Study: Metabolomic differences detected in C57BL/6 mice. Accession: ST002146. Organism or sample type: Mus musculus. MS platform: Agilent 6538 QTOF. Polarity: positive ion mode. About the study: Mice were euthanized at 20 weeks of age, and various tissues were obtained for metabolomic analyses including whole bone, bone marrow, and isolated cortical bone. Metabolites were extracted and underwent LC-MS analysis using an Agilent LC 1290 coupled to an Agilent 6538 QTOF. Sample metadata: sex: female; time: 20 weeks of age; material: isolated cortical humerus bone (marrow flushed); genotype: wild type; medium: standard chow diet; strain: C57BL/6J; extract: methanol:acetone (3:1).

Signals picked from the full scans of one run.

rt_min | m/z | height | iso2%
2.23 | 848.849 | 1.5e3 | -
2.23 | 1035.593 | 1.4e3 | -
2.25 | 371.943 | 6.6e3 | -
2.25 | 529.294 | 5.8e3 | -
2.25 | 841.536 | 4.6e3 | -
2.25 | 157.140 | 2.4e3 | -
2.25 | 210.144 | 2.3e3 | -
2.25 | 101.114 | 2.2e3 | -
2.25 | 461.913 | 2.1e3 | -
2.25 | 779.866 | 2.0e3 | -
2.25 | 468.295 | 1.8e3 | -
2.25 | 915.836 | 1.7e3 | -
2.25 | 353.112 | 1.7e3 | -
2.27 | 432.267 | 4.2e3 | -
2.27 | 439.936 | 2.6e3 | -
2.27 | 388.935 | 2.2e3 | -
2.27 | 728.866 | 2.1e3 | -
2.27 | 796.857 | 2.0e3 | -
2.27 | 232.149 | 1.9e3 | -
2.27 | 932.826 | 1.7e3 | -
2.27 | 456.918 | 1.6e3 | -
2.27 | 198.954 | 1.4e3 | -
2.30 | 233.061 | 7.4e3 | -
2.30 | 315.156 | 6.7e3 | -
2.30 | 284.179 | 6.3e3 | -
2.30 | 198.125 | 5.9e3 | -
2.30 | 151.121 | 3.9e3 | -
2.30 | 303.959 | 3.5e3 | -
2.30 | 363.195 | 2.8e3 | -
2.30 | 711.878 | 2.6e3 | -
2.30 | 213.144 | 2.4e3 | -
2.30 | 660.881 | 2.1e3 | -
2.30 | 864.841 | 1.8e3 | -
2.30 | 430.382 | 1.8e3 | -
2.30 | 592.891 | 1.7e3 | -
2.30 | 475.298 | 1.7e3 | -
2.30 | 439.141 | 1.6e3 | -
2.30 | 231.117 | 1.5e3 | -
2.30 | 379.188 | 1.5e3 | -
2.32 | 511.830 | 4.2e3 | -
2.32 | 227.950 | 3.2e3 | -
2.32 | 422.939 | 2.9e3 | -
2.32 | 491.924 | 2.2e3 | -
2.32 | 524.911 | 1.7e3 | -
2.32 | 149.110 | 1.5e3 | -
2.32 | 393.930 | 1.4e3 | -
2.32 | 1017.807 | 1.3e3 | -
2.34 | 131.161 | 3.1e3 | -
2.34 | 420.875 | 2.5e3 | -
2.34 | 196.128 | 2.4e3 | -
2.34 | 259.086 | 2.3e3 | -
2.34 | 847.849 | 1.9e3 | -
2.34 | 1000.818 | 1.4e3 | -
2.34 | 981.765 | 1.3e3 | -
2.37 | 641.331 | 5.6e3 | -
2.37 | 510.336 | 3.6e3 | -
2.37 | 327.065 | 3.1e3 | -
2.37 | 573.840 | 2.9e3 | -
2.37 | 885.569 | 2.7e3 | -
2.37 | 472.898 | 1.9e3 | -
2.37 | 540.878 | 1.9e3 | -
2.37 | 407.217 | 1.9e3 | -
2.37 | 1127.767 | 1.7e3 | -
2.37 | 167.134 | 1.6e3 | -
2.37 | 275.274 | 1.6e3 | -
2.37 | 109.084 | 1.5e3 | -
2.37 | 881.832 | 1.4e3 | -
2.37 | 488.867 | 1.4e3 | -
2.39 | 855.822 | 5.0e3 | -
2.39 | 208.147 | 3.1e3 | -
2.39 | 352.185 | 3.1e3 | -
2.39 | 608.866 | 2.8e3 | -
2.39 | 567.294 | 2.7e3 | -
2.39 | 625.854 | 2.5e3 | -
2.39 | 709.819 | 2.4e3 | -
2.39 | 202.175 | 2.2e3 | -
2.39 | 1059.775 | 2.2e3 | -
2.39 | 668.583 | 2.1e3 | -
2.39 | 726.802 | 1.9e3 | -
2.39 | 126.973 | 1.6e3 | -
2.39 | 947.579 | 1.4e3 | -
2.41 | 486.264 | 7.9e3 | -
2.41 | 719.843 | 5.6e3 | -
2.41 | 311.923 | 5.4e3 | -
2.41 | 641.323 | 5.2e3 | -
2.41 | 787.831 | 4.2e3 | -
2.41 | 940.794 | 3.7e3 | -
2.41 | 490.314 | 2.9e3 | -
2.41 | 256.957 | 2.9e3 | -
2.41 | 974.794 | 2.9e3 | -
2.41 | 336.918 | 2.8e3 | -
2.41 | 485.282 | 2.8e3 | -
2.41 | 478.906 | 2.7e3 | -
2.41 | 557.874 | 2.6e3 | -
2.41 | 421.896 | 2.6e3 | -
2.41 | 658.817 | 2.5e3 | -
2.41 | 190.140 | 2.4e3 | -
2.41 | 726.811 | 2.0e3 | -
2.41 | 414.237 | 1.9e3 | -
2.41 | 352.890 | 1.7e3 | -
2.41 | 233.906 | 1.6e3 | -
2.41 | 118.968 | 1.6e3 | -
2.41 | 692.827 | 1.6e3 | -
2.41 | 497.315 | 1.6e3 | -
2.41 | 1280.722 | 1.5e3 | -
2.41 | 934.903 | 1.4e3 | -
2.41 | 897.807 | 1.4e3 | -
2.43 | 949.537 | 8.1e3 | 24
2.43 | 928.607 | 7.8e3 | 18
2.43 | 583.873 | 7.1e3 | -
2.43 | 804.819 | 5.5e3 | -
2.43 | 551.305 | 5.4e3 | -
2.43 | 651.855 | 5.0e3 | -
2.43 | 200.950 | 5.0e3 | -
2.43 | 119.123 | 3.5e3 | -
2.43 | 1008.781 | 3.1e3 | -
2.43 | 467.287 | 3.0e3 | -
2.43 | 923.803 | 2.8e3 | -
2.43 | 991.788 | 2.8e3 | -
2.43 | 437.867 | 2.7e3 | -
2.43 | 1076.769 | 2.5e3 | -
2.43 | 1001.554 | 2.5e3 | -
2.43 | 340.278 | 2.4e3 | -
2.43 | 505.852 | 2.1e3 | -
2.43 | 369.880 | 1.9e3 | -
2.43 | 794.796 | 1.9e3 | -
2.43 | 846.808 | 1.6e3 | -
2.43 | 325.225 | 1.6e3 | -
2.43 | 777.799 | 1.5e3 | -
2.43 | 914.800 | 1.5e3 | -
2.46 | 600.860 | 7.4e3 | -
2.46 | 379.913 | 6.8e3 | -
2.46 | 515.882 | 6.7e3 | -
2.46 | 736.831 | 5.9e3 | -
2.46 | 554.364 | 5.1e3 | -
2.46 | 872.805 | 4.6e3 | -
2.46 | 957.782 | 3.8e3 | -
2.46 | 282.277 | 3.7e3 | -
2.46 | 862.779 | 2.3e3 | -
2.46 | 1161.747 | 2.2e3 | -
2.46 | 642.847 | 2.1e3 | -
2.46 | 710.839 | 2.1e3 | -
2.46 | 189.067 | 1.9e3 | -
2.46 | 318.294 | 1.9e3 | -
2.46 | 1229.721 | 1.9e3 | -
2.46 | 106.955 | 1.6e3 | -
2.46 | 522.594 | 1.5e3 | -
2.46 | 244.186 | 1.5e3 | -
2.48 | 396.904 | 7.7e3 | -
2.48 | 454.276 | 6.3e3 | -
2.48 | 889.799 | 4.4e3 | -
2.48 | 906.789 | 4.2e3 | -
2.48 | 1025.772 | 2.7e3 | -
2.48 | 896.765 | 1.6e3 | -
2.48 | 998.755 | 1.5e3 | -
2.48 | 947.761 | 1.4e3 | -
2.48 | 964.746 | 1.4e3 | -
2.50 | 532.877 | 8.2e3 | -
2.50 | 549.861 | 8.1e3 | -
2.50 | 753.826 | 6.4e3 | -
2.50 | 685.833 | 6.2e3 | -
2.50 | 668.844 | 6.2e3 | -
2.50 | 1059.749 | 3.3e3 | -
2.50 | 127.118 | 3.1e3 | -
2.50 | 529.310 | 2.8e3 | -
2.50 | 180.133 | 2.7e3 | -
2.50 | 178.117 | 2.6e3 | -
2.50 | 1110.746 | 2.6e3 | -
2.50 | 675.814 | 2.6e3 | -
2.50 | 328.198 | 2.6e3 | -
2.50 | 128.140 | 2.6e3 | -
2.50 | 240.230 | 2.4e3 | -
2.50 | 1144.743 | 2.4e3 | -
2.50 | 287.961 | 2.3e3 | -
2.50 | 165.135 | 2.2e3 | -
2.50 | 1195.730 | 2.2e3 | -
2.50 | 1178.727 | 2.0e3 | -
2.50 | 811.780 | 1.9e3 | -
2.50 | 539.836 | 1.5e3 | -
2.50 | 1280.699 | 1.5e3 | -
2.50 | 490.807 | 1.4e3 | -
2.52 | 328.910 | 6.6e3 | -
2.52 | 413.891 | 6.1e3 | -
2.52 | 345.902 | 5.5e3 | -
2.52 | 192.941 | 5.1e3 | -
2.52 | 821.808 | 5.1e3 | -
2.52 | 923.782 | 4.4e3 | -
2.52 | 974.776 | 4.1e3 | -
2.52 | 154.120 | 3.1e3 | -
2.52 | 1042.761 | 2.6e3 | -
2.52 | 760.783 | 2.1e3 | -
2.52 | 168.133 | 2.0e3 | -
2.52 | 607.820 | 1.9e3 | -
2.52 | 1246.703 | 1.7e3 | -
2.52 | 1348.681 | 1.7e3 | -
2.52 | 1331.695 | 1.6e3 | -
2.55 | 481.879 | 7.9e3 | -
2.55 | 702.831 | 5.8e3 | -
2.55 | 838.804 | 5.3e3 | -
2.55 | 566.855 | 4.8e3 | -
